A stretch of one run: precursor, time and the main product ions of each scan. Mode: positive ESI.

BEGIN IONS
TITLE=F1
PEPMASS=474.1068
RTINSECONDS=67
455.9510 100
437.9655 91
456.9523 32
438.9451 28
439.9727 7
457.9424 4
437.0035 3
454.9967 3
457.1857 2
419.9561 2
END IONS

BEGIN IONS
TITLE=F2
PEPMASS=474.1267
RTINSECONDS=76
455.9409 100
437.9446 86
456.9493 27
438.9341 19
457.9363 6
440.0175 3
419.9034 3
454.9931 2
436.9984 2
END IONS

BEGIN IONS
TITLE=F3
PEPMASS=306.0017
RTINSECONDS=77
282.9012 100
288.9544 60
287.0134 53
288.0775 41
286.0070 35
278.2593 30
300.8743 30
264.8098 26
302.0383 19
207.0200 15
END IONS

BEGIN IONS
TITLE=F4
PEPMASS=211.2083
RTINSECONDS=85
193.0151 100
194.0531 45
133.1056 28
167.0139 27
181.1374 24
168.0526 17
191.0734 14
187.1157 13
159.1134 13
183.1782 12
END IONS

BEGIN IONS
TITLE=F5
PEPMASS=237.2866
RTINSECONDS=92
194.9776 100
165.0203 78
206.9736 56
219.0626 37
177.0029 34
173.0140 31
201.9997 12
132.1502 11
131.0454 9
218.0163 8
END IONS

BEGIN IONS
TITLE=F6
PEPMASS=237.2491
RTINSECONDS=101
165.0105 100
195.0167 96
207.0389 57
218.9439 49
173.1549 44
218.1401 33
176.9644 31
219.1817 29
131.1506 24
137.1066 23
END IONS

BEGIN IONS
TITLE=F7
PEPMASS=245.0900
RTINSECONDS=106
120.1080 100
186.1964 87
216.9771 55
215.0044 29
217.1812 23
212.9907 19
230.9348 18
198.9876 16
200.0576 16
216.1931 15
END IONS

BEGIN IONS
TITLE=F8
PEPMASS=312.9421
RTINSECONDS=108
294.0155 100
293.0236 92
237.0416 89
297.0776 85
311.0391 79
277.0126 74
137.0796 67
201.0715 62
295.9568 62
133.9594 58
END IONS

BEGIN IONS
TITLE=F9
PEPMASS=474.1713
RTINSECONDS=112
455.9565 100
437.9545 61
456.9438 33
438.9568 26
355.9644 17
411.9765 10
439.9433 8
457.9827 7
430.0085 6
356.9813 3
END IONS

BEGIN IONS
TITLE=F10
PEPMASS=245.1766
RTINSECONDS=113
120.0798 100
217.1147 98
186.1895 62
130.8688 42
147.1782 35
208.9945 32
227.0692 30
226.1027 24
222.1807 20
221.8589 15
END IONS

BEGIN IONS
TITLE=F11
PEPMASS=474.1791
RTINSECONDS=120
455.9449 100
437.9616 52
456.9613 24
438.9424 24
355.9611 15
411.9924 7
439.9734 5
429.9942 4
458.0005 4
436.9712 3
END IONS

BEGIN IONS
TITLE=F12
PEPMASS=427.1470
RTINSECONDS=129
399.0132 100
398.0182 79
399.9882 21
401.0197 8
409.0122 8
408.0024 6
399.2659 6
336.0672 5
383.4332 3
403.8661 3
END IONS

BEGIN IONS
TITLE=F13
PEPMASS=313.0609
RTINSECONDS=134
293.1258 100
137.0816 93
297.1293 92
237.1959 86
293.9247 83
135.1208 79
109.0899 73
152.1156 65
267.3370 64
277.9778 61
END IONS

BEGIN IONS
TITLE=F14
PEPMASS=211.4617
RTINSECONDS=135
193.0119 100
191.9556 25
182.8347 19
175.0672 12
166.9588 10
132.1678 10
137.0212 9
138.0524 9
112.0533 8
194.1155 8
END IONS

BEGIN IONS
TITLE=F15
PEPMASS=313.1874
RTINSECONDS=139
294.9500 100
199.9992 77
257.2309 71
123.0804 70
235.9629 69
107.0825 65
248.8395 63
164.1468 56
298.0756 53
239.0726 52
END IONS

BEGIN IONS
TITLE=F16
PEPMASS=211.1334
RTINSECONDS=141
191.0289 100
192.9046 51
146.8991 39
174.8659 37
196.9888 31
194.1180 26
183.0845 22
181.9596 19
148.0841 14
165.0078 14
END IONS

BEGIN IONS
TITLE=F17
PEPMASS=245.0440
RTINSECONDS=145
217.0487 100
215.1541 37
235.8655 27
224.0662 27
226.0981 26
225.0430 24
197.1015 19
212.9591 16
198.1100 16
202.8264 15
END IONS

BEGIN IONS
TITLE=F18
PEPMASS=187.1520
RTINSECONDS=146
149.0365 100
141.9593 86
126.9290 75
167.1419 73
102.0982 61
127.1314 59
144.1200 58
112.8657 53
143.8780 50
154.8037 41
END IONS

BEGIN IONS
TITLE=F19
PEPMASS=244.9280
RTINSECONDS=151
186.0828 100
217.0060 77
120.1346 72
215.1005 45
200.2345 38
198.9849 35
131.0221 29
217.1334 23
172.1208 20
225.0301 19
END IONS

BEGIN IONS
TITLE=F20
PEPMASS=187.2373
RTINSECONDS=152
143.9344 100
140.9391 82
154.8535 64
155.8656 48
167.0649 45
155.0586 42
161.9413 41
139.0937 40
109.0520 37
168.0212 29
END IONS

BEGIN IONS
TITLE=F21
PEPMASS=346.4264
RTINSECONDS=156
200.0045 100
329.0498 63
298.0129 55
328.0416 39
316.0478 32
219.0002 24
200.9733 23
299.0402 11
310.0505 10
327.0486 10
END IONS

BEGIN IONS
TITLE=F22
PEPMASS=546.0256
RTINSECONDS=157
402.0094 100
417.9767 72
417.0347 60
515.0428 56
370.0160 49
418.9396 40
515.9994 36
400.0418 29
419.4113 24
527.9785 23
END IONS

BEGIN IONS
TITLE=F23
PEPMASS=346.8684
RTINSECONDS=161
199.9518 100
329.0562 83
298.0106 57
328.0928 54
316.0459 46
200.9837 35
218.9673 23
327.0432 21
310.0251 10
298.9966 8
END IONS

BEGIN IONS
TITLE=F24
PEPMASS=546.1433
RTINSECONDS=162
401.9857 100
417.9607 72
417.0007 59
514.9930 51
418.9184 45
515.9949 33
369.9722 25
419.9127 22
371.9618 20
527.9309 16
END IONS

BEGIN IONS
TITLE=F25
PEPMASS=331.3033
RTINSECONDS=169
313.0700 100
202.9926 84
220.9515 40
313.3125 21
184.9784 20
312.1257 15
221.7800 13
314.0783 13
294.9640 10
203.8529 8
END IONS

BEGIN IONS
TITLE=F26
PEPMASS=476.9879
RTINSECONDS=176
331.1205 100
332.0775 14
346.0892 14
439.9944 7
437.9170 3
347.0818 3
461.0387 2
END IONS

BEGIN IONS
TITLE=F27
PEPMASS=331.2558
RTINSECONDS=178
313.2224 100
224.9604 50
242.9733 44
203.0150 41
312.1022 23
221.0708 21
194.0292 17
313.9396 12
205.0684 12
240.9937 11
END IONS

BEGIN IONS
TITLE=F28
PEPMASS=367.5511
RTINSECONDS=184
234.9890 100
151.0137 16
236.0299 11
348.0421 5
125.0297 3
349.9128 3
351.0406 3
193.0712 3
END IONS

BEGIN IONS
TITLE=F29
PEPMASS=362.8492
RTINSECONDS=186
334.0430 100
335.0534 89
342.9909 25
345.0652 21
332.0029 21
317.0251 18
333.0234 18
344.0541 17
336.0923 16
200.9807 12
END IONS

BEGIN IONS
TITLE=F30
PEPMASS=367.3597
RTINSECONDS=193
235.0053 100
151.0109 15
236.0348 14
349.0321 8
338.0478 6
152.1053 3
349.8413 3
348.0136 2
338.9960 2
350.0536 2
END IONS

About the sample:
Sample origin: Fungi
Mass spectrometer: amaZon X
Preparation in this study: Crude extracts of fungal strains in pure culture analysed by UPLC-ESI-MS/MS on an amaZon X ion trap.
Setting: root endosphere isolate
Method: UPLC-ESI-MS/MS, amaZon X
Material: crude extract of pure fungal culture
Project: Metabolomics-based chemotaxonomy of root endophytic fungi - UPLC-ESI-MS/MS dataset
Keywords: Endophytes, Fungi
